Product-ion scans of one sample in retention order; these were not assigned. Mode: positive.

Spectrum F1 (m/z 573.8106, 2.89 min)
strong (>30%): 187.1080 116.0698
medium (5-30%): 571.2710 551.2029 522.2397 515.2570 513.7817 494.2321 481.1683 477.2040 476.2186 459.7447 458.1861 448.8880 381.1518 374.2203 365.1867 347.1840 344.1514 330.1815 314.6858 312.1707 304.0102 280.1506 264.0826 256.1793 229.1544 228.1969 223.1553 215.1027 214.9198 213.1194 184.1565 166.0559 110.0728 102.0557

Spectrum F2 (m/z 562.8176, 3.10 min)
strong (>30%): 245.1122
medium (5-30%): 560.1667 556.3254 555.3594 507.3140 485.1964 483.0164 478.2601 457.2982 457.1647 456.2665 433.8488 423.0385 405.9911 404.1711 404.1461 359.2079 353.0829 342.1796 334.1914 321.1291 314.1858 304.0038 298.2174 295.0342 290.1344 274.8872 246.1240 223.0777 199.1449 183.1549 181.0980 171.1515 156.0781 86.0987 84.0453

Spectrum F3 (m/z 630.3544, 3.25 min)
strong (>30%): 229.1542 187.1058
medium (5-30%): 586.8381 565.3146 547.1320 543.2819 531.2156 530.5651 518.5902 510.8633 502.4294 498.7637 493.9574 472.2104 460.9620 458.1899 448.2255 441.2538 415.0715 410.8905 395.0807 344.1438 322.1449 314.1830 288.1499 256.1374 251.1548 249.0554 244.0914 242.1533 239.1433 233.1403 230.1576 167.0825 156.0482 110.0665

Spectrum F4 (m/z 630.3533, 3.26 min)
strong (>30%): 229.1552
medium (5-30%): 571.2738 230.1600 215.1037 187.1069 183.1429 110.0719
weak (<5%): 607.3277 578.8270 564.8052 554.2579 544.3041 491.3608 475.1528 464.3774 452.8154 440.3514 407.7149 400.2402 365.2048 358.9938 345.0237 342.2425 320.8302 265.0865 251.1470 249.1625 242.0745 239.1196 223.1540 216.1076 196.8948 188.1139 115.0821 97.0278 86.0964

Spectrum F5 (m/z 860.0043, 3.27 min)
strong (>30%): 860.0099 851.0027 802.4683 744.4319 731.9343 731.4544 730.9598 644.3735 615.8718 550.2964 544.2398 454.2348 441.3096 340.1591 258.1098 231.1711 230.1128 198.1282 136.0756 86.0961
medium (5-30%): 850.4338 834.4688 711.3577 639.8148 601.6459 590.3378 567.3162 331.1651 310.2151 285.1611 217.1333 212.1042 197.1301 182.0373 137.0793 115.0866

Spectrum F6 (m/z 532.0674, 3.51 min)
strong (>30%): 182.0270
medium (5-30%): 532.0651 530.0506 469.5103 455.1009 446.9306 428.0063 409.1117 408.4406 388.0462 356.0849 354.1386 353.0038 352.9106 349.0155 348.0806 342.9433 329.0541 327.0410 317.0399 312.0058 286.0773 285.0722 272.0804 262.9867 230.9098 227.1413 215.0535 195.0332 184.0212 183.0291 132.0846 105.0569 99.0790 94.0641 86.1011

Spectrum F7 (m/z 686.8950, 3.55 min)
strong (>30%): 342.2374 211.1426 187.1061 183.1506
medium (5-30%): 680.3445 621.8419 621.3448 607.3105 580.6086 565.8533 565.3046 564.8076 554.2470 553.3790 551.3142 522.2864 514.9808 508.7741 459.7272 458.1836 446.1552 431.2084 412.7212 393.1886 370.9990 365.1431 364.2479 345.1493 344.2402 343.2407 245.1823 229.1179 215.1021 184.1522 145.0541 88.0425

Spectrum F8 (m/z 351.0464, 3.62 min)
strong (>30%): 349.0337 182.0265
medium (5-30%): 351.0449 317.0525 304.9156 304.0593 293.1767 291.8619 266.9372 241.0674 225.1645 221.0922 214.0064 183.0277 175.1183 107.0820 104.0487 84.9616
weak (<5%): 330.9370 310.0911 309.1609 296.9808 277.0096 265.0981 259.0603 258.9277 233.0187 228.1070 215.9930 207.1171 180.0101 158.9284 154.0281 147.0297 140.0297 93.0607

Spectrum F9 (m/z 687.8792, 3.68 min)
strong (>30%): 342.2398 211.1473 187.1067
medium (5-30%): 665.4453 621.8278 607.8618 605.4475 566.2941 551.7991 527.6942 509.2600 508.7608 502.7858 460.7280 458.2567 457.8528 446.2482 422.9464 410.9891 376.1238 350.9154 344.1450 343.2418 336.2362 324.2329 287.1895 272.9211 262.1005 227.1757 215.1059 213.0950 207.1128 183.1393 129.0696 127.0889 87.1011

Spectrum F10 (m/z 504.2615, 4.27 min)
strong (>30%): 504.2627
medium (5-30%): 502.2995 489.0132 488.2821 487.2557 486.2472 482.7358 465.7423 440.2503 432.1102 421.1539 401.1033 366.1195 360.1159 338.8621 329.6757 325.9229 299.1161 288.0965 278.9969 261.0407 233.0903 207.1372 193.1341 165.9965 142.9450 117.9676 84.9587
weak (<5%): 501.2233 460.2125 384.7969 370.0609 362.9883 249.0397 189.0466 133.9683

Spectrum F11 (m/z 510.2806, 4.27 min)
strong (>30%): 510.2788
medium (5-30%): 508.2772 505.2663 496.8949 481.2408 474.4356 474.2646 463.2326 460.2672 439.9222 433.1707 427.2137 426.9054 424.8275 420.8178 401.9120 399.0622 393.0463 369.2392 328.8990 324.8601 324.8050 323.1262 313.9081 313.2076 305.9931 274.8793 258.8665 257.0775 239.1176 205.1307 181.1320 159.1165 155.0809 146.9657 87.1013

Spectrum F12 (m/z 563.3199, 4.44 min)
strong (>30%): 563.3269
medium (5-30%): 514.2292 504.6774 497.9059 493.2731 481.2301 477.1831 460.0525 457.4860 456.2374 454.7539 441.9324 441.2405 433.0386 432.8057 428.9807 425.1799 418.8710 409.1704 408.0912 394.9706 393.0650 378.1145 377.1086 352.9269 334.8571 333.0723 317.2012 315.1923 287.0119 276.8939 221.0295 219.1063 147.0733 132.9696 114.1035

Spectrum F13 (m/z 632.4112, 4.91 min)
strong (>30%): 356.2685 355.2630
medium (5-30%): 483.2655 466.2556 465.2535 447.2437 431.2750 373.2742 357.2723
weak (<5%): 623.9164 484.2695 449.2524 448.2453 428.7645 419.2644 410.2592 374.2795 337.2544 320.2436 319.2480 247.1696 245.1503 241.1953 227.1798 159.1185 147.1160

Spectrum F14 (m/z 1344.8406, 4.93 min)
strong (>30%): 840.5675 839.5641 431.2775
medium (5-30%): 841.5708 432.2794
weak (<5%): 842.5735

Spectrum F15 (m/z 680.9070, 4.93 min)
strong (>30%): 373.2740 356.2669 355.2616
medium (5-30%): 651.8831 483.2670 466.2525 465.2504 456.7495 448.2429 447.2435 437.7809 437.2643 428.2636 419.2694 410.7585 374.2782 337.2548 255.1855
weak (<5%): 634.4073 633.4249 492.7517 479.7499 456.2366 437.5361 431.2700 430.2556 419.7668 397.0138 375.2737 373.1855 355.4340 297.0316 269.1399 217.1614 163.1106 159.1173

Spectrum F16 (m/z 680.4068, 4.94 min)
strong (>30%): 355.2636
medium (5-30%): 651.3916 632.4084 483.2657 465.2516 447.2400 419.2700 374.2730 373.2703 356.2689 337.2696 261.1902
weak (<5%): 649.3647 645.3409 644.8856 642.4203 633.4017 632.9044 623.9086 614.4130 597.2462 550.3096 546.1295 545.2220 466.2452 439.2831 438.2705 437.7049 410.2524 401.2464 375.2792 313.2234 275.1954 201.1637 181.1214 147.1155

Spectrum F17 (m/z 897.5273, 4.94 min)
strong (>30%): 491.2368 490.2363 489.2369
medium (5-30%): 861.5300 857.5816 856.5257 855.5342 492.2399 489.7391 483.2565 466.2671 453.2588 432.2780 431.2747 373.2749 356.2687 355.2603
weak (<5%): 840.7560 765.4252 698.3120 660.3927 652.8975 652.4009 642.8856 632.8517 492.2817 454.2660 433.2768 410.1899 314.2675 283.1379 237.1190 141.1040 130.0493 89.0600 80.9494

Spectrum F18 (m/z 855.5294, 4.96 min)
strong (>30%): 855.5268 465.2556
medium (5-30%): 678.3341 651.3936 644.4142 589.6583 587.1182 544.2053 501.2704 483.2569 467.2523 467.2153 466.2507 447.2463 432.3104 414.3036 358.7839 356.2640 355.2665 297.2530
weak (<5%): 792.3693 745.2988 743.2197 719.8574 699.7452 651.8881 651.7482 592.7449 534.7243 453.2628 446.2469 429.2806 415.3119 160.1184 120.0811 115.0354

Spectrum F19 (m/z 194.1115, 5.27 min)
strong (>30%): 135.0434 107.0503
medium (5-30%): 181.9160 180.9085 178.9193 151.9676 144.0811 136.9304 135.9206 115.0597 108.8679 108.0498
weak (<5%): 176.0325 152.9540 137.0521 136.0463 132.9711 118.9443 107.0971 89.0369

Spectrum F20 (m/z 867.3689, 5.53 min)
strong (>30%): 454.1676 453.1680
medium (5-30%): 847.3465 712.5900 594.0498 579.8792 571.7471 560.6193 549.0135 487.9612 456.1700 455.1754 453.0772 396.1877 385.0181 372.8847 355.2118 302.7870 272.1612 232.0958 159.0345 140.0662
weak (<5%): 810.6174 773.8690 717.9747 706.7424 653.8867 554.9200 530.8717 479.0431 460.8392 440.8763 395.1790 393.9536 298.8873 250.9578

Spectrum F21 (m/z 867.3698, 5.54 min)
strong (>30%): 454.1674 453.1682
medium (5-30%): 456.1738 455.1691 454.1321
weak (<5%): 829.9323 796.2859 754.4838 744.9548 731.1033 695.0342 692.1468 689.1581 680.1183 662.8336 648.0172 623.0403 622.0569 599.4283 591.1531 577.5833 527.7679 526.2749 524.8159 514.2137 513.7014 512.9608 456.9865 456.7338 452.9627 450.0072 440.1713 437.1930 338.7775 307.8807 120.0876

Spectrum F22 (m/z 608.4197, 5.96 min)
strong (>30%): 357.2795
medium (5-30%): 467.2690 450.2630 449.2563 431.2487 403.2657 358.2838 339.2686
weak (<5%): 608.4144 599.4129 468.2714 432.2493 421.2821 413.2272 412.7739 412.2752 394.2598 359.2856 321.2582 275.2008 247.1715 195.1370 175.1445

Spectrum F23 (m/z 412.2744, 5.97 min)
strong (>30%): 357.2782
medium (5-30%): 396.2224 358.2842 339.2688 247.1704 189.1642 175.1482 135.1168 107.0873
weak (<5%): 409.1824 395.2336 359.2871 321.2613 275.2014 263.2004 251.1966 249.1821 243.2137 223.1717 215.1808 209.1563 205.1632 203.1796 201.1676 195.1369 187.1506 167.1073 149.1336 149.1004 147.1171 145.1040 121.1043 119.0863 79.0537

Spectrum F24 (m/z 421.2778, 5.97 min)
strong (>30%): 411.2019 358.2865 357.2809
medium (5-30%): 419.3484 413.2153 412.1957 411.1637 409.1883 408.1898 406.1732 403.1336 395.1985 393.7483 389.1622 373.0437 359.2870 337.1683 337.1384 332.2064 322.2618 319.1729 292.3212 275.1970 263.1929 261.1923 247.1627 227.1792 215.1894 215.0654 211.1406 201.1646 188.1002 163.0748 157.1082 152.9498 133.1024

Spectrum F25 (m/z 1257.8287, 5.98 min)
strong (>30%): 475.2398 473.2403
medium (5-30%): 865.5341 476.2421 474.2457
weak (<5%): 867.5383 829.5623 471.2248

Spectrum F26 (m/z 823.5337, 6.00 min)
strong (>30%): 823.5380 467.2719 449.2602 431.2490
medium (5-30%): 809.5597 724.9039 627.8924 627.3967 618.8876 609.8868 609.3701 567.6926 548.5378 527.3189 524.7357 469.2744 468.2536 450.2625 447.2290 437.1944 435.3043 432.4770 432.2761 429.2604 429.2348 416.2771 415.2827 411.2808 342.7067 195.1334
weak (<5%): 688.1735 610.6051 509.1466 430.2035 395.2399 220.1710

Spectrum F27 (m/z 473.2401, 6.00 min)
strong (>30%): 433.2928 431.2466 415.2814
medium (5-30%): 471.2443 467.2669 453.2575 450.2665 449.2553 448.2454 438.2116 437.2676 432.2428 429.9119 421.1944 416.2868 414.2469 413.2291 413.1706 401.2141 371.1915 357.2655 349.1788 336.2505 335.1455 329.1586 301.0996 213.9682 187.1052 178.9203 148.1190 140.0664 95.0863 82.9438 80.9475
weak (<5%): 404.9380 184.0059

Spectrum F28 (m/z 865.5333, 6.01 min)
strong (>30%): 475.2390 474.2455 473.2422 437.2674
medium (5-30%): 824.5407 718.9852 695.3994 649.4458 627.3989 616.8654 581.5082 508.7192 507.2590 497.7308 475.7808 467.2674 438.2554 423.9712 359.2895 242.0162 163.1515 80.9471
weak (<5%): 850.5211 826.5858 825.5338 781.9856 747.0140 639.3041 638.3772 568.2772 479.2947 478.2815 476.2449 467.2053 450.2577 126.0591

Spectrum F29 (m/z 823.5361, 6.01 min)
strong (>30%): 823.5434
medium (5-30%): 756.1126 746.9826 736.9122 628.4067 627.8977 627.3987 559.1823 537.1969 467.2835 450.2540 449.2573 438.0153 431.2657 430.2073 429.2072 357.2815 86.0889
weak (<5%): 789.3025 785.2643 747.0168 746.7169 681.8472 658.2247 653.1705 624.2584 609.8831 512.2643 485.1848 437.2402 432.2695 419.2691 418.2366 374.1941 295.1507 238.9651

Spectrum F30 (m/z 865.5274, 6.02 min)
strong (>30%): 474.2401 473.2422
medium (5-30%): 825.5714 824.5481 823.5886 807.6360 735.2896 710.0563 686.8560 668.3851 667.3591 652.9929 635.8864 635.3799 628.3991 622.2129 540.3184 530.7178 514.2028 477.8013 476.7422 475.7890 475.2401 473.3878 467.0256 465.2227 450.2079 449.2581 439.2628 438.2521 437.2645 433.3085 357.2791 237.1918 105.1134 80.9481

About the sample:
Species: Treponema denticola
MS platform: maXis
Extract: methanol
Material: bacterial culture
Time: 72 h anaerobic incubation
Method: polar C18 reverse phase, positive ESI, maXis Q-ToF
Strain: Treponema denticola AL_2
Medium: fecal culture medium with bile salts
Dataset: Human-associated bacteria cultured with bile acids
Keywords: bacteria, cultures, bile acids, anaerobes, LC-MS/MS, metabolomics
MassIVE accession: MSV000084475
